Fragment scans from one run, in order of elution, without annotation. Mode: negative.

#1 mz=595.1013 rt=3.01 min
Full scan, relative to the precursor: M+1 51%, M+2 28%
52.0126 5
55.0023 4
89.0414 100
326.0275 6
329.0493 7
350.3190 6
355.0352 6
357.0125 8
398.9722 7
415.0018 54
445.0870 15
454.7800 6
481.2112 7
505.0523 69
523.0728 7

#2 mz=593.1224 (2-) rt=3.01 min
67.2081 10
85.4782 10
89.0415 100
126.3861 10
163.0614 12
168.6594 12
340.9822 18
397.2372 11
414.9992 17
431.0312 17
593.1213 40

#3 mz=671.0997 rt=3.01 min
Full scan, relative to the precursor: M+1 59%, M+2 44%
89.0414 2
490.9999 100

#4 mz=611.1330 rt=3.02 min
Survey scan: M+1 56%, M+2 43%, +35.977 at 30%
89.0413 36
173.0114 3
268.9423 3
282.9948 14
340.9828 98
342.9630 11
398.9698 15
415.0018 22
431.0332 54
449.0420 5
505.0511 7
521.0826 100

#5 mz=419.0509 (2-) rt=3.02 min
55.5976 10
59.0124 92
61.2606 9
62.1063 10
87.3585 10
92.1586 12
124.5445 10
133.9839 10
156.8988 11
161.2251 13
163.2949 12
166.1531 12
184.0078 11
205.8688 11
216.5368 11
254.0080 11
268.9436 45
286.9552 45
304.9656 42
377.0042 100
419.0521 47

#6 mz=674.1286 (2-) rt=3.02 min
54.8314 3
61.0110 4
61.9869 100
64.0424 4
127.2268 4
161.3020 6
190.9342 4
289.1266 4
491.0047 5
491.9992 14
492.9969 29
493.9989 57

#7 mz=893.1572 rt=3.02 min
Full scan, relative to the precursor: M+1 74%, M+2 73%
86.0189 25
217.9709 33
290.3522 24
527.7347 28
550.5914 29
563.0020 29
694.7377 27
713.0555 100

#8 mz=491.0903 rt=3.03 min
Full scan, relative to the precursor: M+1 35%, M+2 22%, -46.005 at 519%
65.0901 6
89.0412 11
103.0497 8
119.8476 7
134.9677 7
167.1289 6
268.9433 65
310.9900 16
340.9818 16
342.9623 76
348.8041 7
358.9933 62
377.0050 26
401.0401 18
433.0097 9
449.0434 100
491.0907 45

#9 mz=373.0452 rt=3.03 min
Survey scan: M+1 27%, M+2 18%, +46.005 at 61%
89.0413 47
91.0207 99
93.0000 10
149.0086 11
225.0074 32
266.9651 7
282.9950 100
338.2043 7
357.0132 65
358.9926 23
373.0455 31

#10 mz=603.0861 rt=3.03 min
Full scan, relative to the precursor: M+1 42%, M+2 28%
97.0112 36
251.1976 37
340.9834 91
415.0031 52
428.4019 45
431.0338 57
521.0833 100
576.4764 44

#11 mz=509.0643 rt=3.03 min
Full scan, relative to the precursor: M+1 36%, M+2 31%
184.8414 11
268.9422 37
342.9630 57
358.9937 29
399.1990 15
449.0430 100
459.4101 16

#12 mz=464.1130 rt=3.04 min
70.0753 6
83.8684 6
89.0414 75
90.0405 12
91.0382 13
102.8653 7
283.0179 8
358.0345 7
371.0689 10
372.0672 19
373.0652 31
374.0644 100
448.0823 15

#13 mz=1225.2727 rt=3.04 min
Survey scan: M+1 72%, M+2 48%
89.0416 7
146.9696 8
215.9383 6
333.3628 8
340.9821 25
341.9839 11
342.9790 8
398.9666 7
431.0331 25
521.0823 100
522.0850 66
523.0820 48

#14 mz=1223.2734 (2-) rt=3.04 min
89.0416 6
117.7766 5
161.1514 5
182.1026 5
245.7084 5
323.9048 6
340.9831 19
415.0023 7
431.0331 16
505.0499 7
521.0836 100
872.1623 7

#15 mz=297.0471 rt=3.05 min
74.9894 3
89.0414 2
92.9999 2
149.0085 70
223.0284 4
264.9845 46
281.0156 25
282.9958 4
297.0471 100

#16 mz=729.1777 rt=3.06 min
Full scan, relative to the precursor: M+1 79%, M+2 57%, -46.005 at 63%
62.9827 17
89.0415 36
91.0206 53
138.0421 18
149.0080 31
165.0400 100
223.0285 51
378.1779 20
387.9789 20
396.6761 20
429.4017 19
544.5762 18

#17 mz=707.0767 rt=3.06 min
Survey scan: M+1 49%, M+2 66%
51.7118 4
52.7014 3
58.6240 3
60.3053 4
68.2430 5
76.5595 4
82.0644 5
490.9995 100
652.5710 6

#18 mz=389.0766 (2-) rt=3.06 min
59.0124 70
70.5772 6
74.9892 12
76.9864 8
92.9999 16
143.2223 7
149.0084 95
150.0079 8
151.0048 43
165.0399 94
166.0396 11
167.0352 32
185.1545 9
208.9757 28
266.9644 8
282.9946 63
299.0265 100
301.0046 10
304.9646 13
319.9938 9
347.0117 9
373.0436 10

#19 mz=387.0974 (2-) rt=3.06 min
74.9893 9
91.0207 4
92.9998 10
149.0085 94
165.0399 100

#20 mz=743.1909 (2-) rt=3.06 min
56.3209 4
58.0845 3
62.7156 4
65.2757 4
65.4655 4
66.9301 4
70.1509 3
71.1761 4
89.0413 75
92.1526 6
107.7215 5
223.0278 8
251.3293 4
259.4930 4
340.9834 10
415.0046 6
490.9994 100
529.0433 4
563.0393 17
565.0223 10
593.1232 9
653.0876 27

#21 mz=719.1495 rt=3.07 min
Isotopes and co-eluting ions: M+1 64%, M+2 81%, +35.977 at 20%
138.9464 65
183.0639 73
547.0796 71
563.2717 100
580.1165 72
615.4872 87

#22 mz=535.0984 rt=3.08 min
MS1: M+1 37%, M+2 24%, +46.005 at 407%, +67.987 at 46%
89.0415 100
90.0661 11
150.8561 13
178.9779 12
389.7672 13
445.0870 25
455.2503 14
535.0970 31

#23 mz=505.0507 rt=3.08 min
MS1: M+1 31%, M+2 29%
78.9635 37
89.0413 82
154.9644 37
282.9944 73
353.2759 37
415.0027 100
505.0537 80

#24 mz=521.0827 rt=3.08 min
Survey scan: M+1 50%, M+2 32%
89.0414 42
198.0682 4
282.9953 14
340.9408 5
340.9828 100
342.9604 8
359.2591 3
371.0642 4
398.9712 16
415.0022 29
431.0325 52
433.0115 3
449.0439 9
505.0528 6
514.2847 4
521.0829 76

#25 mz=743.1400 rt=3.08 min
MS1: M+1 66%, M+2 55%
53.0566 4
89.0414 84
163.0605 5
223.0273 7
340.9837 7
347.4295 5
392.9254 5
477.2183 5
490.9995 100
563.0381 21
593.1241 12
603.3342 5
604.6520 6
653.0906 29
728.8466 6

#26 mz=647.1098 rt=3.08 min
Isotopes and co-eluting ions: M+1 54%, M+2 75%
63.9027 17
67.9271 18
74.0081 15
88.0073 17
172.0268 19
340.9813 43
426.4563 21
431.0331 26
460.7343 23
521.0817 100
601.5961 21

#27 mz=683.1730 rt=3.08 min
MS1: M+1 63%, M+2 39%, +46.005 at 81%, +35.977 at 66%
75.0087 12
89.0414 100
246.2366 15
270.2928 14
281.9159 15
340.9827 32
415.0054 15
427.8124 16
431.0379 17
593.1229 94

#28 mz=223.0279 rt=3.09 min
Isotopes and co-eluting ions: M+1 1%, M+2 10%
74.9893 5
92.9999 2
149.0086 3
206.9968 2
223.0279 100

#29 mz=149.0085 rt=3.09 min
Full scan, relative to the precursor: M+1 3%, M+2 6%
59.9660 1
74.9893 7
92.9999 5
126.0397 1
149.0085 100

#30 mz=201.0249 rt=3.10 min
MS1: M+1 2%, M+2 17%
59.0124 100
157.0350 6
159.0140 7
201.0251 13

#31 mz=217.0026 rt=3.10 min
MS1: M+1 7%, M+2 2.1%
59.0124 100
66.7258 2
158.2235 2
168.6059 2
173.7462 2
174.9917 38
217.0023 13

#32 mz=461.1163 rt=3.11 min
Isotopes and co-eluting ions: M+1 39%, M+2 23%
89.0414 91
223.0279 3
264.9846 4
281.0157 30
282.9942 8
299.0261 2
339.0033 17
355.0360 8
357.0129 3
371.0659 100
375.0248 2
445.0844 12
461.1171 3

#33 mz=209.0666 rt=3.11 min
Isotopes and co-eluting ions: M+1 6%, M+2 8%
50.9134 3
93.0001 4
149.0085 100
167.0197 7

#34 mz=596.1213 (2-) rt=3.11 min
84.5225 6
89.0413 100
90.0406 12
90.0455 7
91.0382 7
91.5625 5
124.0329 5
136.0814 5
181.0288 6
184.5891 6
208.9340 5
227.8661 5
299.1805 5
390.1675 7
399.9705 7
415.0001 18
416.0021 49
483.6992 6
505.0532 14
506.0525 63
524.0664 10
596.1201 28

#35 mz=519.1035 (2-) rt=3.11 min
56.3971 7
71.0012 7
75.0921 10
88.1792 9
89.0414 100
104.3895 10
209.9269 11
264.4963 10
355.0980 9
357.0154 78

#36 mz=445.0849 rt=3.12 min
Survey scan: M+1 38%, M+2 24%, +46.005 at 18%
59.0122 5
64.0258 4
89.0414 100
111.9594 4
282.9949 9
290.8877 4
339.0047 9
355.0341 36
357.0151 8
445.0873 32

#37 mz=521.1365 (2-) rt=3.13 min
56.5709 2
59.0124 5
74.9291 2
89.0413 54
112.1249 2
149.0081 4
190.7414 3
266.9635 3
268.9425 4
281.0142 4
282.9940 19
338.7601 3
340.9828 100
342.9610 12
359.0091 4
364.9578 3
371.0672 11
398.9686 12
415.0016 23
431.0328 42
449.0444 6
505.0513 5

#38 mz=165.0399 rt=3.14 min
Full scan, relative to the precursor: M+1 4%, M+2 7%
74.9893 6
91.0206 4
92.9999 6
149.0084 100
165.0399 15

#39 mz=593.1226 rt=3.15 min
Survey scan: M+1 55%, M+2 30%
73.0099 2
89.0414 100
163.0604 7
223.0286 3
340.9824 22
413.0215 7
415.0022 11
431.0323 8
449.0431 2
593.1229 36

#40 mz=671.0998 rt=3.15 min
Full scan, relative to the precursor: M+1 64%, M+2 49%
89.0412 4
490.9996 100

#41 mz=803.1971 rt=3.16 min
91.0207 27
165.0397 75
223.0283 100
234.0269 19
255.3174 20
340.3722 21
404.3576 19
627.8209 21
713.0620 50

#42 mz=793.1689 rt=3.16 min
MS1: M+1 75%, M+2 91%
77.0650 45
80.4486 47
92.1587 100
121.3066 44
184.8504 45
275.3016 55
335.4612 50

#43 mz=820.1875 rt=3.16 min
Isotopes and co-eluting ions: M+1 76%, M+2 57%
61.9869 100
101.8739 10
120.8503 12
150.0073 11

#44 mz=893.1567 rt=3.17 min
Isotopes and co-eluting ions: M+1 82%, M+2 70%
89.0413 64
102.9355 32
149.8332 25
285.9096 30
340.1422 31
386.7925 30
421.0229 31
491.0008 44
506.2195 27
594.8073 34
673.2820 28
686.0843 32
713.0552 100

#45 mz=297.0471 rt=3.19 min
55.0512 3
149.0084 76
156.8694 4
249.7211 4
264.9846 54
281.0156 21
282.9948 11
297.0471 100

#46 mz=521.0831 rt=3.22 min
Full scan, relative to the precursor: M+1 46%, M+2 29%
59.0124 14
89.0414 88
153.8876 19
172.1255 17
205.0694 17
225.9533 15
234.0336 18
281.0150 27
282.9948 20
314.1396 16
340.2296 16
340.9828 100
342.9617 24
371.0663 45
398.9706 29
415.0007 23
431.0325 59
521.0828 91

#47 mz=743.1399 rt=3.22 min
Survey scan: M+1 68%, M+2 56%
89.0414 72
153.9557 2
163.0602 2
223.0284 4
229.9536 2
282.9916 2
340.9818 4
342.9616 3
400.9503 3
414.9998 2
472.9899 3
490.9998 100
563.0410 14
565.0198 7
593.1234 2
615.9498 2
653.0902 28
671.0999 5

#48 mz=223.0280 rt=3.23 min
59.9657 1
74.9893 5
93.0000 3
149.0083 3
206.9971 2
223.0279 100

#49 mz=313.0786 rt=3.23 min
74.9893 11
91.0207 100
92.9999 12
223.0280 2
297.0484 2

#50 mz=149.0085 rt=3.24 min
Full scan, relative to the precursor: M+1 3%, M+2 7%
65.0131 1
65.9971 1
74.9892 5
81.0566 1
93.0000 6
149.0085 100

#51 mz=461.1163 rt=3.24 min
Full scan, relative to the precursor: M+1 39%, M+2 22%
89.0414 76
223.0285 3
264.9844 3
281.0157 30
282.9958 7
339.0028 18
355.0343 7
357.0135 2
371.0659 100
445.0857 8
461.1148 4

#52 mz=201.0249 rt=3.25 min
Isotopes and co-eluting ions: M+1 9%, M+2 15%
59.0124 100
157.0345 6
159.0140 5
201.0249 12

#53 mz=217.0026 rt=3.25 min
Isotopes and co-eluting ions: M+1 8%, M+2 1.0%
59.0124 100
132.9809 4
174.9915 41
217.0026 18

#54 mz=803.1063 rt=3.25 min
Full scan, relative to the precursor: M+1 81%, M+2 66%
57.9655 26
89.0413 59
143.1548 32
143.8826 28
401.8963 36
490.9983 47
713.0557 100

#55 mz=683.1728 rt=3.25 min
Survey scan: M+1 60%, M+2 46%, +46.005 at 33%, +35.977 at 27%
89.0413 100
109.8895 16
187.0751 16
231.0505 15
374.0729 17
400.7888 16
402.9814 17
593.1227 48

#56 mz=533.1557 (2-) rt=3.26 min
54.3589 8
59.0123 18
62.1328 8
86.2663 8
89.0414 100
102.3512 10
111.1666 11
111.7054 10
111.8807 11
118.3423 10
138.7772 11
163.0607 14
236.6530 10
355.0323 13
365.0495 10
404.3232 12
445.0834 13
507.2822 12

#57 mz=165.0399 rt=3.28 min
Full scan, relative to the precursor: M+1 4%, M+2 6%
74.9892 5
91.0207 4
92.9999 7
149.0085 100
165.0399 16

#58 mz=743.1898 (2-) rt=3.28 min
89.0414 76
163.0609 6
179.9991 2
223.0290 5
243.7845 2
252.4263 2
266.4090 3
282.9958 3
340.9826 11
342.9622 5
415.0038 3
416.1069 2
416.9809 4
490.9998 100
521.0856 8
547.0110 4
563.0386 18
565.0165 13
593.1213 14
653.0897 30
671.0943 4
773.4274 3

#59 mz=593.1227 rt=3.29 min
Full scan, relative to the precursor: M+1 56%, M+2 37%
89.0414 100
163.0610 7
223.0277 3
281.0160 2
282.9940 3
340.9826 23
396.9915 3
398.9708 3
413.0214 7
415.0018 11
431.0331 11
449.0427 2
593.1229 39

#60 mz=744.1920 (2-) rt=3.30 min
52.4591 4
57.2685 5
59.0122 6
83.2034 5
89.0414 100
156.0022 6
163.0600 9
223.0276 6
341.9800 7
350.4911 5
383.5925 6
491.0003 56
491.9998 94
522.0882 8
564.0400 18
566.0172 12
594.1245 12
654.0888 35

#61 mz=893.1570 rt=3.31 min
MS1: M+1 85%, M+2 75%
63.9784 17
67.0702 21
89.0415 44
263.2120 22
352.7553 22
639.7958 27
713.0588 100
765.4527 24

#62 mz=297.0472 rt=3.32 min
68.8977 5
70.9484 5
149.0084 69
223.0300 7
264.9849 38
273.8568 5
281.0158 23
282.9954 8
297.0468 100

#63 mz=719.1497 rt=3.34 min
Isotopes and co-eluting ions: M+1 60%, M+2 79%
89.0412 87
90.9967 51
114.9605 51
174.9879 44
593.1216 100

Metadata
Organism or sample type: Homo sapiens
Acquired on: Thermo Scientific Q Exactive Orbitrap
Sample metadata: method: lipidomics negative mode; material: cerebrospinal fluid; treatment: intracerebroventricular transplantation of allogeneic neural stem cells; clinical group: secondary progressive multiple sclerosis; time: run-in start (before transplantation); time group: START
Title: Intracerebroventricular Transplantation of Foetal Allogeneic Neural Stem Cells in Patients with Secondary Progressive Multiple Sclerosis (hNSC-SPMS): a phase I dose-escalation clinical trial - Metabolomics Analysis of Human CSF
